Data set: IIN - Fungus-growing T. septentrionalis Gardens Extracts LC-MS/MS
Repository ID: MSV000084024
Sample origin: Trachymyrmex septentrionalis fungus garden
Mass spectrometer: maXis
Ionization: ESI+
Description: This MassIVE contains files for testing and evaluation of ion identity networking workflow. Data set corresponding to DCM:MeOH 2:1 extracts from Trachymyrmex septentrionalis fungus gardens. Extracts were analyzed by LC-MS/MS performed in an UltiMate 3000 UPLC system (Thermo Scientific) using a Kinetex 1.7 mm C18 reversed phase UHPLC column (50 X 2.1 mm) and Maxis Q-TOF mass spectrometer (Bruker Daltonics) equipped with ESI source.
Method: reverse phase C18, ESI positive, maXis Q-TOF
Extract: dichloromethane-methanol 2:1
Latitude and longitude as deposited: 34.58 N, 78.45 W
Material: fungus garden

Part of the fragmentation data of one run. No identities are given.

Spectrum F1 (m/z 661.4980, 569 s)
133.9762	92
157.0654	86
262.1233	91
280.1489	100
290.1396	150
296.1875	84
308.1567	149
333.1445	89
349.2365	146
377.3121	98
381.2190	85
406.2567	122
546.3733	182
619.4775	85
626.4180	89
658.4833	132
659.5110	254
661.4939	1000

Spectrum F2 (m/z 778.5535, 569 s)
184.0705	176
275.1766	89
327.0738	134
363.4056	80
453.2206	168
454.2182	134
467.2302	89
467.3736	93
496.3673	82
579.3506	134
580.3574	85
593.3608	423
594.3710	134
719.5170	1000
720.5137	519
721.5245	134
741.5182	91
776.5522	108

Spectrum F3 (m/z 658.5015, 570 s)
288.2260	65
296.1496	59
329.4061	41
355.2655	41
377.2466	43
379.2040	60
388.2326	38
432.2381	72
433.2277	54
434.2599	48
466.3373	42
544.3566	123
545.3679	76
546.3776	347
547.3782	167
655.4854	80
656.4869	390
658.5028	1000

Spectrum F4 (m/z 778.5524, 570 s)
125.0562	139
327.0808	136
453.2170	252
454.2321	134
503.1805	125
513.2795	170
579.3658	328
580.3575	116
593.3753	378
594.3573	164
594.3959	141
719.5115	1000
720.5122	394
721.5251	144
741.4904	182
774.5106	118
776.5502	123
778.5483	171

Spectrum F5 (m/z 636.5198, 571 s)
107.0462	82
150.0921	143
159.1156	83
163.1122	247
190.1246	268
192.1344	229
193.1411	69
217.1032	80
218.1141	194
220.0953	615
221.0961	100
236.1234	82
262.1087	762
263.1087	208
264.1230	1000
265.1226	345
280.1116	96
282.1326	226

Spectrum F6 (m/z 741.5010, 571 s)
107.9636	61
109.0750	63
159.0399	99
170.1113	81
290.1307	76
308.1477	113
314.2790	69
391.2788	132
396.2392	61
575.4235	243
576.4329	114
655.3927	80
684.5175	75
705.3963	67
737.4679	74
739.4927	132
739.5578	217
741.4946	1000

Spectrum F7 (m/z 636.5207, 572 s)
150.0939	93
163.1139	218
165.1435	58
168.1100	74
190.1209	289
191.1166	124
192.1393	410
193.1428	72
216.1000	249
218.1182	121
219.1221	106
220.0970	100
236.1317	189
237.1340	63
262.1068	170
264.1216	1000
265.1266	235
343.2153	73

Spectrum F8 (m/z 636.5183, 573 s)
150.0915	95
163.1130	139
166.1255	50
190.1207	290
191.1102	75
192.1350	304
193.0851	73
216.0986	78
218.1185	204
220.0924	56
236.1292	246
264.1233	1000
265.1255	177
267.1295	59
282.1380	103
578.5101	47
633.5175	50
634.6483	51

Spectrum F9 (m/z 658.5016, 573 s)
111.1503	14
113.0963	15
136.1206	12
205.1979	12
222.1401	18
225.0705	17
291.1474	17
329.2682	14
379.2253	12
416.2348	20
417.3034	12
434.2452	59
435.2517	27
546.3742	154
547.3751	61
655.4964	17
656.4788	31
658.5000	1000

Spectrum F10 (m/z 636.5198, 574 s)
150.0926	129
162.1233	55
163.1134	107
165.1271	56
181.1194	47
190.1228	185
191.1106	48
192.1363	168
218.1174	148
236.1265	216
246.1151	64
262.1070	49
264.1228	1000
265.1231	215
282.1278	80
633.5200	53
634.5079	64

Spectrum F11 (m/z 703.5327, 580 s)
171.0767	99
177.0876	1000
193.1163	213
199.0507	107
204.1138	118
207.1349	91
265.1754	647
281.2041	101
336.2142	93
337.2314	575
338.2464	101
347.1765	94
375.3138	90
425.3205	145
550.4105	146
594.3873	144
594.4437	114
645.3821	102

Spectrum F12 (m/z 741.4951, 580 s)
163.1479	70
194.9993	320
210.1097	71
221.0815	102
242.2252	79
247.0642	133
261.2188	103
267.1778	69
287.2179	117
300.0967	68
313.2744	77
323.1687	76
369.2217	77
378.2828	76
644.5732	72
738.6342	90
739.5052	389
741.4980	1000

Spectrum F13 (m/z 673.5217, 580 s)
177.0877	1000
178.0916	64
193.1180	269
194.1241	42
265.1760	200
337.2350	334
338.2385	132
425.3222	62
497.3789	70
573.4767	43

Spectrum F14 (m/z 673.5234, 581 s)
149.1303	77
177.0562	52
177.0878	1000
178.0910	130
193.1185	557
201.2185	45
261.2197	56
265.1768	285
266.1797	101
281.2147	41
337.2346	434
338.2371	57
353.2594	49
425.3209	120
497.3743	78
498.3796	50
573.4764	43
574.4941	50

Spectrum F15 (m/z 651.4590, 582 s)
100.1080	117
107.0893	199
205.1816	165
231.0090	139
231.1679	124
241.1361	189
275.1110	123
283.1590	136
367.2390	116
374.2548	160
393.3545	165
411.3601	159
433.3051	1000
433.3503	137
513.4101	130
518.3476	150
620.4521	136
651.4661	581

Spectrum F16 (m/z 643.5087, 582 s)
177.0871	1000
178.0898	84
179.1016	49
193.1190	606
194.1177	68
265.1730	60
337.2343	473
338.2361	73
365.1917	181
497.3819	154
498.3842	43

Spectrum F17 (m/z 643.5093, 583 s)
177.0864	1000
178.0884	91
179.1033	66
191.1095	41
193.1184	624
194.1205	46
337.2354	353
338.2378	101
353.2646	64
365.1898	136
366.1986	76
497.3796	252
498.3751	44
641.5076	148

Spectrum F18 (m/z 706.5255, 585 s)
135.1172	117
136.1190	128
182.0794	116
267.1369	105
276.1169	104
290.2228	102
293.1708	113
362.1884	161
393.2957	107
419.2651	114
436.2698	184
454.2255	134
492.3282	135
548.3863	230
594.4127	454
703.3228	118
703.5351	127
706.5215	1000

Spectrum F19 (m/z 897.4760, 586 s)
163.1117	247
201.0919	127
205.1217	90
397.1582	62
415.1783	189
416.1724	116
563.2262	1000
564.2314	275
565.2415	95
619.2899	668
620.2986	247
675.3513	428
676.3607	283
677.3665	109
711.2878	158
712.2868	62
729.2886	66
731.4133	142

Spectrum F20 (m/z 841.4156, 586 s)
107.0471	483
149.0577	210
149.0933	83
163.1121	199
267.1281	104
411.2542	74
415.1743	208
416.1846	116
423.2169	75
561.3154	71
563.2316	1000
564.2282	258
601.2618	76
619.2819	417
620.2997	153
675.3539	173
712.2987	108
767.3666	79

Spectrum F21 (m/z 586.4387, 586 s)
306.1293	43
324.2056	61
325.2153	48
362.1911	120
418.2507	693
419.2500	129
474.2722	77
474.3112	1000
475.3146	263
476.3226	57
530.3783	278
531.3762	89
558.0197	61
586.4417	116

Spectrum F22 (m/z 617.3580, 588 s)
137.0981	73
219.1734	1000
220.1759	113
221.1841	56
267.2671	65
317.1730	54
333.1117	102
334.1203	61
338.1142	59
351.1239	222
417.1410	65
503.0143	54
522.4174	51
540.0164	98
558.0157	63
570.3012	56
595.2322	67
601.5125	59

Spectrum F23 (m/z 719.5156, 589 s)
135.1197	320
234.2141	211
249.1592	190
260.1364	194
280.1586	229
327.0763	196
392.2811	296
452.3011	389
452.3884	231
453.2126	425
454.2094	269
467.2268	373
564.4226	271
579.3607	510
593.3713	747
594.3669	385
608.4150	285
719.5172	1000

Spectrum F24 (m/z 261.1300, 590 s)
122.0921	78
167.0824	98
185.0397	86
203.0708	121
210.8776	49
261.1275	1000

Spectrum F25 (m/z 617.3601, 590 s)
163.1079	157
191.1781	210
219.1741	1000
331.9580	161
333.1161	190
335.2570	153
336.1264	604
336.2533	153
341.2957	162
351.1111	194
352.1467	159
363.2494	177
456.4556	161
487.3191	173
540.0103	347
573.3832	208
585.4503	220
615.5071	221

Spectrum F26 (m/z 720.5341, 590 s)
147.1164	122
167.9887	113
281.1287	115
313.1830	108
327.0791	367
340.1665	135
452.3025	242
453.2184	384
454.2206	209
467.2325	285
551.4974	117
564.4327	190
579.3645	261
593.3040	145
593.3733	596
608.4185	173
717.4551	144
720.5389	1000

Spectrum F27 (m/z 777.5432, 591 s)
177.1853	56
239.0835	66
249.0662	55
267.0850	217
274.1689	53
285.0972	170
351.1512	63
453.2122	60
454.2241	67
579.3521	58
594.3726	85
663.4215	94
665.4310	74
717.5067	86
719.5099	273
720.5191	260
775.5335	377
777.5454	1000

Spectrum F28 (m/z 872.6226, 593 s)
193.0501	36
308.1913	31
314.1551	32
316.1582	52
334.2095	37
336.1399	33
344.1537	52
362.1608	43
363.1733	34
394.2466	30
615.3885	34
630.3080	59
657.2547	33
700.4827	62
761.5048	49
812.5989	164
870.6070	114
872.6225	1000

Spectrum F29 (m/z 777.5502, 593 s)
107.0849	94
183.1013	85
185.1270	82
221.0831	185
239.0874	97
249.0707	100
265.0678	174
268.0834	106
367.2568	91
453.2148	247
454.2195	82
593.3740	263
717.5167	143
719.5092	411
720.5267	111
721.5023	84
775.5294	467
777.5450	1000

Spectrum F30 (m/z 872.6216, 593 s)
141.0949	33
161.0967	42
197.0164	36
290.1680	53
316.1612	46
323.1280	30
342.1170	30
362.1582	75
525.3443	32
701.4833	51
760.4817	64
810.5680	36
812.5975	111
813.5967	59
838.6187	37
853.5983	30
870.5957	154
872.6205	1000
